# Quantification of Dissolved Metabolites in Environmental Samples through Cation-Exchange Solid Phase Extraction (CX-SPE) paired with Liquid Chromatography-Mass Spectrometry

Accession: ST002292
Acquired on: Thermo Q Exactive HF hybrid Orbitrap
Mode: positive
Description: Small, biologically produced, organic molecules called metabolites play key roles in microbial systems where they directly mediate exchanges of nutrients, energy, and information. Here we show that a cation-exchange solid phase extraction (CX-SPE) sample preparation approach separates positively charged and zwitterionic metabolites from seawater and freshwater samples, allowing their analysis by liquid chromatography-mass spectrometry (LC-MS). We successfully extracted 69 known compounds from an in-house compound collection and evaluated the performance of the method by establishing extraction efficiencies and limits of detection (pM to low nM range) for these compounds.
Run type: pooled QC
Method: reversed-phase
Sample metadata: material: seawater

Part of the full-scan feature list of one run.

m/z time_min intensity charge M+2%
119.049 0.98 4.1e5 - -
184.003 0.98 3.9e5 - -
91.055 0.98 2.3e5 - -
203.139 0.98 1.5e5 - -
126.990 0.98 1.4e5 - -
188.128 0.98 1.3e5 - -
152.107 0.98 1.3e5 - -
184.986 0.98 9.1e4 - -
267.019 0.98 8.7e4 - -
139.112 0.98 8.1e4 - -
187.108 0.98 7.9e4 - -
94.046 0.98 7.7e4 - -
237.032 0.98 7.5e4 - -
266.034 0.98 7.3e4 - -
267.145 0.99 4.7e5 1 -
180.102 0.99 3.4e5 - -
218.975 0.99 3.2e5 - -
147.044 0.99 2.9e5 - -
282.170 0.99 2.1e5 - -
131.011 0.99 9.2e4 - -
213.925 0.99 7.4e4 - -
130.065 0.99 6.2e4 - -
230.048 0.99 6.1e4 - -
207.985 0.99 1.6e5 - -
110.522 0.99 9.0e4 - -
236.985 0.99 8.8e4 - -
174.149 0.99 7.3e4 - -
177.017 0.99 6.8e4 - -
125.082 0.99 6.1e4 - -
156.066 1.00 2.3e5 - -
128.951 1.00 1.6e5 - -
180.052 1.00 1.3e5 - -
260.001 1.00 1.1e5 - -
294.000 1.00 8.3e4 - -
260.151 1.00 8.1e4 - -
225.030 1.00 7.8e4 - -
207.105 1.00 2.8e5 - -
332.562 1.00 2.6e5 2 -
124.076 1.00 2.4e5 - -
160.987 1.00 2.0e5 - -
237.087 1.00 1.6e5 - -
195.959 1.00 1.5e5 - -
174.124 1.00 1.3e5 - -
129.979 1.00 1.2e5 - -
255.944 1.00 9.2e4 - -
247.115 1.00 9.0e4 - -
298.042 1.00 6.3e4 - -
201.123 1.00 6.2e4 - -
151.035 1.01 5.3e5 - -
173.030 1.01 3.9e5 - -
231.971 1.01 1.5e5 - -
99.513 1.01 1.5e5 - -
162.007 1.01 1.4e5 - -
149.940 1.01 1.0e5 - -
174.055 1.01 9.9e4 - -
156.984 1.01 8.8e4 - -
280.141 1.01 6.8e4 - -
147.990 1.01 6.5e4 - -
102.971 1.01 4.8e5 - -
125.071 1.01 2.4e5 - -
169.032 1.01 2.3e5 - -
101.071 1.01 1.3e5 - -
106.066 1.01 7.2e4 - -
148.097 1.01 7.2e4 - -
159.065 1.01 7.1e4 - -
140.107 1.01 6.2e4 - -
171.055 1.02 2.2e5 - -
228.032 1.02 1.4e5 - -
219.136 1.02 1.1e5 - -
134.071 1.02 6.9e4 - -
213.277 1.02 6.7e4 - -
101.060 1.02 4.7e5 - -
209.043 1.02 4.2e5 - -
149.023 1.02 3.1e5 - -
93.045 1.02 2.2e5 - -
183.048 1.02 1.4e5 - -
210.149 1.02 1.4e5 - -
110.097 1.02 8.8e4 - -
261.144 1.02 8.2e4 - -
222.097 1.02 6.8e4 - -
299.985 1.03 4.1e5 - -
342.945 1.03 9.0e4 - -
355.018 1.03 4.9e5 1 -
232.118 1.03 3.9e5 1 -
369.007 1.03 3.8e5 - -
317.996 1.03 3.7e5 - -
329.018 1.03 3.4e5 - -
112.040 1.03 2.7e5 - -
327.980 1.03 2.2e5 - -
220.027 1.03 1.4e5 - -
325.034 1.03 1.3e5 - -
250.108 1.03 1.1e5 - -
250.144 1.03 1.0e5 - -
495.057 1.03 1.0e5 - -
516.967 1.03 8.9e4 - -
511.006 1.03 8.8e4 - -
215.139 1.03 8.5e4 - -
361.997 1.03 8.5e4 - -
444.003 1.03 8.1e4 - -
384.006 1.03 7.9e4 - -
355.976 1.03 7.9e4 - -
228.123 1.03 7.9e4 - -
238.144 1.03 6.2e4 - -
220.051 1.03 6.2e4 - -
171.113 1.03 6.1e4 - -
469.979 1.04 2.7e5 - -
334.978 1.04 2.4e5 - -
246.965 1.04 2.3e5 - -
306.002 1.04 1.7e5 - -
380.000 1.04 1.7e5 - -
456.074 1.04 1.4e5 - -
345.991 1.04 1.4e5 - -
439.048 1.04 1.4e5 - -
524.995 1.04 1.3e5 - -
237.054 1.04 1.2e5 - -
110.522 1.04 1.2e5 - -
542.021 1.04 1.1e5 - -
285.996 1.04 1.1e5 - -
291.070 1.04 9.9e4 - -
647.973 1.04 8.8e4 - -
487.990 1.04 8.6e4 - -
678.988 1.04 8.4e4 - -
165.022 1.04 8.1e4 - -
346.968 1.04 7.2e4 - -
400.038 1.04 7.1e4 - -
101.523 1.04 6.8e4 - -
383.971 1.04 6.7e4 - -
113.031 1.04 4.6e5 - -
124.539 1.04 4.4e5 - -
269.102 1.04 3.2e5 - -
141.034 1.04 2.4e5 - -
281.974 1.04 1.9e5 - -
137.071 1.04 1.8e5 - -
272.092 1.04 1.7e5 - -
396.969 1.04 1.4e5 - -
348.050 1.04 1.3e5 - -
304.007 1.04 1.2e5 - -
203.013 1.04 8.9e4 - -
302.488 1.04 8.0e4 - -
142.123 1.04 7.7e4 - -
287.992 1.04 7.4e4 - -
213.925 1.04 7.1e4 - -
172.133 1.04 7.0e4 - -
184.043 1.04 6.9e4 - -
186.149 1.04 6.8e4 - -
336.974 1.04 6.4e4 - -
307.023 1.05 2.3e5 - -
167.963 1.05 1.1e5 - -
363.160 1.05 1.1e5 - -
122.036 1.05 1.0e5 - -
184.133 1.05 9.9e4 - -
327.023 1.05 8.5e4 - -
228.160 1.05 7.8e4 - -
99.014 1.05 7.4e4 - -
326.994 1.05 6.9e4 - -
119.090 1.05 6.7e4 - -
183.076 1.05 6.2e4 - -
113.024 1.05 2.0e5 - -
205.029 1.05 1.3e5 - -
398.022 1.05 1.2e5 - -
115.964 1.05 1.2e5 - -
119.031 1.06 1.2e5 - -
173.012 1.06 1.1e5 - -
116.529 1.06 8.8e4 - -
481.187 1.06 7.8e4 - -
177.034 1.06 7.4e4 - -
252.160 1.06 7.1e4 - -
169.960 1.06 6.4e4 - -
263.070 1.06 5.8e5 - -
99.045 1.06 5.3e5 - -
196.028 1.06 2.2e5 - -
233.531 1.06 1.9e5 - -
153.041 1.06 1.7e5 - -
128.036 1.06 1.5e5 - -
173.071 1.06 1.5e5 - -
182.118 1.06 7.9e4 - -
222.023 1.06 7.8e4 - -
152.071 1.07 4.8e5 - -
133.086 1.07 3.7e5 - -
200.071 1.07 1.8e5 - -
187.094 1.07 1.1e5 - -
284.187 1.07 1.0e5 - -
210.170 1.07 9.3e4 - -
254.139 1.07 9.2e4 - -
137.552 1.07 8.7e4 - -
258.080 1.07 8.7e4 - -
191.023 1.07 6.7e4 - -
412.043 1.07 2.9e5 - -
177.112 1.07 2.5e5 - -
279.075 1.07 1.8e5 - -
209.065 1.07 1.7e5 - -
453.069 1.07 1.4e5 - -
95.061 1.07 1.4e5 - -
233.079 1.07 1.4e5 - -
169.069 1.07 1.2e5 - -
191.091 1.07 1.0e5 - -
403.033 1.07 1.0e5 - -
239.056 1.07 8.0e4 - -
164.045 1.07 6.2e4 - -
123.539 1.08 5.5e5 - -
191.075 1.08 4.7e5 - -
138.043 1.08 4.2e5 - -
321.123 1.08 3.2e5 - -
115.076 1.08 3.1e5 - -
136.087 1.08 3.0e5 - -
114.534 1.08 2.7e5 - -
114.049 1.08 2.6e5 - -
234.077 1.08 2.5e5 - -
215.028 1.08 2.4e5 - -
272.027 1.08 1.8e5 - -
144.052 1.08 1.6e5 - -
260.076 1.08 1.5e5 - -
226.129 1.08 1.5e5 - -
154.098 1.08 1.5e5 - -
168.060 1.08 1.4e5 - -
308.016 1.08 1.3e5 - -
246.070 1.08 1.2e5 - -
159.054 1.08 1.2e5 - -
119.035 1.08 1.2e5 - -
219.050 1.08 1.1e5 - -
155.068 1.08 1.1e5 - -
117.091 1.08 1.0e5 - -
274.111 1.08 7.3e4 - -
152.036 1.08 7.0e4 - -
297.081 1.08 7.0e4 - -
155.560 1.08 6.9e4 - -
110.035 1.08 6.8e4 - -
254.160 1.09 6.0e5 1 -
228.059 1.09 5.8e5 - -
182.104 1.09 5.7e5 - -
159.028 1.09 5.6e5 - -
209.102 1.09 4.8e5 - -
233.038 1.09 4.6e5 - -
126.042 1.09 4.5e5 - -
237.060 1.09 4.1e5 - -
179.567 1.09 3.9e5 - -
113.065 1.09 3.9e5 - -
170.562 1.09 2.9e5 - -
132.072 1.09 2.9e5 - -
135.102 1.09 2.4e5 - -
147.056 1.09 2.1e5 - -
247.045 1.09 2.1e5 - -
135.548 1.09 1.8e5 - -
167.068 1.09 1.0e5 - -
280.176 1.09 1.0e5 - -
251.075 1.09 9.9e4 - -
246.026 1.09 9.3e4 - -
257.186 1.09 9.0e4 - -
287.052 1.09 8.4e4 - -
138.566 1.09 8.3e4 - -
153.057 1.09 7.2e4 - -
264.036 1.09 7.0e4 - -
273.045 1.09 6.6e4 - -
205.044 1.09 1.8e5 - -
219.054 1.09 1.5e5 - -
116.547 1.09 1.2e5 - -
231.000 1.09 1.1e5 - -
300.202 1.09 1.1e5 - -
180.159 1.09 1.0e5 - -
221.075 1.09 9.6e4 - -
100.510 1.09 8.0e4 - -
560.079 1.09 7.1e4 - -
216.123 1.09 6.2e4 - -
111.044 1.10 4.7e5 - -
191.139 1.10 2.4e5 - -
219.134 1.10 1.8e5 - -
222.149 1.10 1.3e5 - -
217.155 1.10 9.2e4 - -
214.144 1.10 7.5e4 - -
272.170 1.10 6.9e4 - -
168.063 1.10 2.8e5 - -
322.017 1.10 7.1e4 - -
225.135 1.10 6.2e4 - -
125.036 1.11 5.0e5 - -
173.025 1.11 1.6e5 - -
306.081 1.11 1.5e5 - -
196.100 1.11 1.4e5 - -
142.080 1.11 1.3e5 - -
119.016 1.11 1.2e5 - -
195.113 1.11 1.1e5 - -
213.094 1.11 8.7e4 - -
285.096 1.11 7.4e4 - -
99.014 1.11 6.7e4 - -
140.034 1.12 5.5e5 - -
173.130 1.12 4.7e5 - -
144.048 1.12 4.7e5 - -
164.057 1.12 1.1e5 - -
225.055 1.12 9.9e4 - -
127.125 1.12 4.0e5 - -
360.075 1.12 9.5e4 - -
189.066 1.12 8.7e4 - -
135.055 1.12 8.3e4 - -
218.012 1.12 7.0e4 - -
312.202 1.12 6.8e4 - -
180.990 1.12 6.6e4 - -
189.060 1.12 6.2e4 - -
186.113 1.13 3.5e5 - -
189.123 1.13 1.5e5 - -
142.080 1.13 1.3e5 - -
149.060 1.13 1.3e5 - -
109.092 1.13 1.1e5 - -
168.102 1.13 9.8e4 - -
252.144 1.13 9.1e4 - -
384.072 1.13 8.6e4 - -
168.138 1.13 6.6e4 - -
250.039 1.13 6.1e4 - -
188.128 1.13 1.7e5 - -
114.128 1.13 8.2e4 - -
307.006 1.14 4.1e5 1 -
348.033 1.14 2.1e5 - -
131.049 1.14 9.5e4 - -
157.086 1.14 8.9e4 - -
290.091 1.14 8.3e4 - -
283.990 1.14 8.2e4 - -
163.573 1.14 6.4e4 - -
318.983 1.14 6.2e4 - -
228.121 1.14 2.8e5 - -
149.023 1.14 2.8e5 - -
297.996 1.14 2.0e5 - -
325.017 1.14 1.7e5 - -
322.979 1.14 9.3e4 - -
236.128 1.14 8.8e4 - -
316.007 1.14 8.8e4 - -
232.135 1.14 7.9e4 - -
144.102 1.15 4.9e5 1 -
318.166 1.15 1.6e5 - -
226.084 1.15 1.0e5 - -
142.080 1.15 9.7e4 - -
386.239 1.15 7.1e4 - -
202.144 1.15 1.2e5 - -
181.026 1.15 1.1e5 - -
122.097 1.16 6.0e5 1 -
177.055 1.16 1.8e5 - -
126.972 1.16 7.6e4 - -
247.129 1.16 6.7e4 - -
203.139 1.17 1.5e5 - -
171.063 1.17 1.3e5 - -
208.133 1.17 7.4e4 - -
204.087 1.17 7.1e4 - -
149.023 1.18 2.6e5 - -
269.160 1.18 7.0e4 - -
131.930 1.18 6.8e4 - -
159.113 1.18 6.6e4 - -
103.087 1.18 3.6e5 - -
197.116 1.18 9.1e4 - -
253.107 1.19 1.9e5 - -
465.192 1.19 1.2e5 - -
151.953 1.19 8.7e4 - -
149.955 1.19 8.7e4 - -
200.972 1.19 1.1e5 - -
296.116 1.19 7.8e4 - -
233.150 1.19 7.4e4 - -
165.112 1.20 4.6e5 1 -
187.094 1.20 2.8e5 - -
210.170 1.20 2.5e5 - -
119.061 1.20 2.4e5 - -
182.139 1.20 1.3e5 - -
97.029 1.21 3.2e5 - -
179.091 1.21 7.4e4 - -
149.023 1.21 2.7e5 - -
201.073 1.21 1.5e5 - -
196.118 1.21 9.2e4 - -
120.039 1.21 7.1e4 - -
193.029 1.21 6.1e4 - -
115.039 1.22 4.5e5 - -
117.091 1.22 2.5e5 - -
221.024 1.22 1.0e5 - -
247.136 1.22 7.4e4 - -
131.082 1.22 6.8e4 - -
141.959 1.22 5.0e5 - -
226.053 1.22 2.4e5 - -
120.981 1.22 1.8e5 - -
152.128 1.22 1.7e5 - -
212.023 1.22 1.0e5 - -
224.149 1.22 7.6e4 - -
219.054 1.22 7.3e4 - -
116.547 1.22 6.6e4 - -
183.113 1.23 1.4e5 - -
110.522 1.23 7.5e4 - -
176.972 1.24 2.0e5 - -
209.092 1.24 6.5e4 - -
159.030 1.25 2.2e5 - -
274.122 1.25 1.4e5 - -
148.039 1.25 1.4e5 - -
230.048 1.25 2.3e5 - -
207.044 1.25 1.0e5 - -
203.023 1.25 8.6e4 - -
266.161 1.25 6.5e4 - -
149.023 1.26 5.1e5 1 -
173.071 1.26 1.5e5 - -
261.144 1.26 7.5e4 - -
159.969 1.26 4.6e5 - -
164.093 1.26 1.9e5 - -
138.091 1.26 1.7e5 - -
166.050 1.26 1.4e5 - -
119.049 1.27 1.3e5 - -
197.100 1.27 1.1e5 - -
155.070 1.27 8.9e4 - -
214.143 1.27 7.0e4 - -
138.055 1.28 1.9e5 - -
